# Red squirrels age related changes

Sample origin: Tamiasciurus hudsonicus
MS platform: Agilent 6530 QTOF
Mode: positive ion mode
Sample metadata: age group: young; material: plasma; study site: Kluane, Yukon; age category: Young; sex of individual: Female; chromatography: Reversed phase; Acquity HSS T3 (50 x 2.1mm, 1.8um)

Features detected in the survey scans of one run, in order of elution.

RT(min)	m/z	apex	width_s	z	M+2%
18.36	186.984	3.4e3	25	-	-
18.37	418.263	7.0e3	5	1	12
18.37	371.224	4.7e3	7	-	-
18.37	207.137	3.2e3	6	-	-
18.38	519.329	4.1e3	6	1	-
18.38	497.347	3.7e3	5	-	-
18.38	295.223	3.1e3	10	-	-
18.40	349.202	1.0e4	4	-	-
18.40	382.296	9.0e3	5	1	-
18.41	314.216	3.1e3	6	-	-
18.43	815.334	7.6e3	7	2	-
18.43	183.138	1.9e4	5	1	-
18.44	341.211	5.3e3	5	1	-
18.44	283.205	4.3e3	4	-	-
18.46	263.164	5.0e3	7	1	-
18.48	291.163	3.6e3	5	-	-
18.50	385.196	4.3e3	6	-	-
18.51	351.215	6.9e3	7	-	-
18.51	461.254	6.1e3	6	-	-
18.51	337.233	3.8e3	4	-	-
18.51	285.220	3.8e3	4	-	-
18.52	273.112	3.9e3	2	1	-
18.53	477.299	4.0e3	5	-	-
18.53	237.151	1.6e4	4	-	-
18.53	560.264	8.1e3	9	1	18
18.54	462.268	1.4e4	10	1	-
18.55	554.248	1.8e4	10	1	-
18.55	516.297	1.1e4	8	1	12
18.55	533.325	8.2e3	9	1	-
18.55	570.218	7.8e3	10	1	-
18.55	569.213	5.8e3	9	-	-
18.56	357.205	1.9e4	5	1	-
18.56	254.085	6.5e3	5	-	-
18.56	317.212	5.7e3	6	1	-
18.56	295.113	5.6e3	6	1	57
18.56	271.206	4.2e3	6	-	-
18.56	705.432	3.4e3	4	1	-
18.57	285.103	9.7e3	6	1	-
18.57	267.161	5.3e3	4	-	-
18.58	238.113	6.0e3	5	-	-
